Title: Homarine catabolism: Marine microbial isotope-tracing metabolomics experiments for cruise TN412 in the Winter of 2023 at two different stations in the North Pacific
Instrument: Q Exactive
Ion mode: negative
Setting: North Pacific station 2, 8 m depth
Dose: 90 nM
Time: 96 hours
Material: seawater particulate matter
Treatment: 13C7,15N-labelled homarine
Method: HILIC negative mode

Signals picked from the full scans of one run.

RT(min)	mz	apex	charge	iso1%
5.00	155.035	4.8e4	-	-
5.00	199.170	4.8e4	-	-
5.00	176.057	4.8e4	-	-
5.00	325.184	4.7e4	-	-
5.00	215.093	4.5e4	-	-
5.02	173.046	1.0e5	-	-
5.02	204.088	6.5e4	-	-
5.02	146.054	5.8e4	-	-
5.02	158.035	5.3e4	-	-
5.03	110.035	3.4e5	-	-
5.03	72.008	7.1e4	-	-
5.03	119.035	5.0e4	-	-
5.05	76.987	2.0e5	-	-
5.06	266.089	5.4e4	-	-
5.08	214.081	1.1e5	-	-
5.08	78.918	4.7e4	-	-
5.09	76.969	3.7e5	-	-
5.09	114.935	6.1e4	-	-
5.09	207.088	4.8e4	-	-
5.14	83.035	7.7e4	-	-
5.16	61.017	3.9e5	-	-
5.17	258.146	6.6e4	-	-
5.17	288.072	5.0e4	-	-
5.19	151.039	4.9e4	-	-
5.22	124.051	2.2e5	-	-
5.22	185.083	9.6e4	-	-
5.22	243.100	5.2e4	-	-
5.23	251.105	4.7e4	-	-
5.25	114.935	6.0e4	-	-
5.28	76.987	3.0e5	-	-
5.28	108.019	2.0e5	-	-
5.28	146.035	1.1e5	-	-
5.28	109.051	6.6e4	-	-
5.29	86.024	3.3e5	-	-
5.29	124.051	3.1e5	-	-
5.29	135.043	1.3e5	-	-
5.29	135.050	7.9e4	-	-
5.29	100.003	6.9e4	-	-
5.29	188.057	6.5e4	-	-
5.29	228.089	5.7e4	-	-
5.29	200.057	4.8e4	-	-
5.31	61.027	6.9e4	-	-
5.31	97.003	5.6e4	-	-
5.31	178.073	4.9e4	-	-
5.34	93.000	4.8e5	-	-
5.34	161.046	1.3e5	-	-
5.34	473.282	4.8e4	-	-
5.34	96.959	4.8e4	-	-
5.35	126.904	4.0e5	-	-
5.35	74.990	7.9e4	-	-
5.35	241.084	4.7e4	-	-
5.37	207.066	9.6e4	-	-
5.37	125.071	6.0e4	-	-
5.37	211.912	5.2e4	-	-
5.39	119.035	5.6e4	-	-
5.39	250.037	4.5e4	-	-
5.40	61.017	2.2e5	-	-
5.40	135.944	1.7e5	-	-
5.40	198.078	1.5e5	-	-
5.40	210.078	7.7e4	-	-
5.42	213.089	7.3e4	-	-
5.42	174.067	7.0e4	-	-
5.43	98.035	1.1e5	-	-
5.43	96.044	5.0e4	-	-
5.45	174.078	1.1e5	-	-
5.45	211.073	5.3e4	-	-
5.45	146.046	4.6e4	-	-
5.46	123.055	4.4e5	-	-
5.46	107.024	3.1e5	-	-
5.46	149.046	1.8e5	-	-
5.46	135.030	1.0e5	-	-
5.46	120.019	8.9e4	-	-
5.46	72.992	7.4e4	-	-
5.46	178.062	6.9e4	-	-
5.46	112.039	6.8e4	-	-
5.46	61.003	6.4e4	-	-
5.46	146.054	6.3e4	-	-
5.46	110.024	5.9e4	-	-
5.46	191.057	5.1e4	-	-
5.46	227.105	5.1e4	-	-
5.46	99.055	4.5e4	-	-
5.49	171.138	5.4e4	-	-
5.49	377.983	4.5e4	-	-
5.51	199.073	5.1e4	-	-
5.52	122.966	4.8e5	-	-
5.52	61.027	6.8e4	-	-
5.54	61.001	3.2e5	-	-
5.55	77.968	4.8e4	-	-
5.58	76.003	1.2e5	-	-
5.58	187.073	7.0e4	-	-
5.58	313.910	6.5e4	-	-
5.58	114.935	6.2e4	-	-
5.60	471.943	7.6e4	-	-
5.61	66.008	4.1e5	-	-
5.61	93.008	2.0e5	-	-
5.61	160.062	1.2e5	-	-
5.61	184.062	1.1e5	-	-
5.61	107.037	1.1e5	-	-
5.61	104.024	1.0e5	-	-
5.61	94.040	8.5e4	-	-
5.61	117.020	8.2e4	-	-
5.61	123.067	7.6e4	-	-
5.61	137.046	6.9e4	-	-
5.61	196.062	6.8e4	-	-
5.61	73.016	6.7e4	-	-
5.61	61.961	6.1e4	-	-
5.61	176.057	6.0e4	-	-
5.61	179.057	5.7e4	-	-
5.61	85.040	5.4e4	-	-
5.61	155.035	5.3e4	-	-
5.61	131.043	5.0e4	-	-
5.63	136.051	4.4e5	-	-
5.63	110.035	3.3e5	-	-
5.63	124.051	3.1e5	-	-
5.63	134.071	1.9e5	-	-
5.63	146.054	7.8e4	-	-
5.63	204.089	7.1e4	-	-
5.63	239.105	6.1e4	-	-
5.63	169.051	6.1e4	-	-
5.64	379.881	6.5e4	-	-
5.64	273.917	6.2e4	-	-
5.64	115.050	4.6e4	-	-
5.66	146.046	4.9e4	-	-
5.67	62.984	1.9e5	-	-
5.69	80.916	5.7e4	-	-
5.71	61.978	7.7e4	-	-
5.71	207.945	6.9e4	-	-
5.71	96.987	4.6e4	-	-
5.72	284.268	1.1e5	-	-
5.72	61.027	7.9e4	-	-
5.74	115.039	2.2e5	-	-
5.75	61.005	5.0e4	-	-
5.77	129.018	5.8e4	-	-
5.78	76.987	3.8e5	-	-
5.78	79.029	8.4e4	-	-
5.78	117.019	6.7e4	-	-
5.81	61.036	7.7e4	-	-
5.83	61.037	5.2e4	-	-
5.83	119.035	4.9e4	-	-
5.84	134.035	5.0e5	-	-
5.84	122.035	5.0e5	-	-
5.84	124.051	4.2e5	-	-
5.84	135.067	3.3e5	-	-
5.84	110.035	3.1e5	-	-
5.84	175.062	2.7e5	-	-
5.84	108.056	2.4e5	-	-
5.84	108.019	2.3e5	-	-
5.84	146.071	2.1e5	-	-
5.84	202.073	1.9e5	-	-
5.84	167.057	1.7e5	-	-
5.84	84.019	1.6e5	-	-
5.84	125.035	1.5e5	-	-
5.84	200.094	1.3e5	-	-
5.84	94.040	1.2e5	-	-
5.84	151.062	1.1e5	-	-
5.84	127.050	1.0e5	-	-
5.84	61.027	9.6e4	-	-
5.84	109.051	7.9e4	-	-
5.84	176.082	6.4e4	-	-
5.84	188.057	5.9e4	-	-
5.84	184.007	5.7e4	-	-
5.84	147.030	5.6e4	-	-
5.84	230.105	5.4e4	-	-
5.86	238.128	5.4e4	-	-
5.87	72.016	6.4e4	-	-
5.87	129.055	5.1e4	-	-
5.89	268.925	6.2e4	-	-
5.90	400.868	1.9e5	-	-
5.90	334.897	1.8e5	-	-
5.90	440.861	6.1e4	-	-
5.90	347.886	5.8e4	-	-
5.90	272.019	4.7e4	-	-
5.94	61.017	2.9e5	-	-
5.97	100.984	4.8e5	-	-
5.97	61.017	3.1e5	-	-
5.97	228.089	5.0e4	-	-
6.00	114.935	4.5e4	-	-
6.01	211.073	4.6e4	-	-
6.03	162.066	1.5e5	-	-
6.03	225.089	6.5e4	-	-
6.03	187.073	5.3e4	-	-
6.04	108.039	9.0e4	-	-
6.04	133.059	8.2e4	-	-
6.04	293.176	5.2e4	-	-
6.04	139.050	5.0e4	-	-
6.04	134.059	4.9e4	-	-
6.06	120.056	5.1e5	-	-
6.06	66.008	2.9e5	-	-
6.06	162.078	1.0e5	-	-
6.06	164.046	6.0e4	-	-
6.06	137.046	5.5e4	-	-
6.06	188.057	5.4e4	-	-
6.06	115.050	4.8e4	-	-
6.07	100.984	5.0e5	-	-
6.07	98.035	7.8e4	-	-
6.07	196.062	5.4e4	-	-
6.07	204.089	5.3e4	-	-
6.07	72.992	4.8e4	-	-
6.09	152.038	1.1e5	-	-
6.09	166.017	6.5e4	-	-
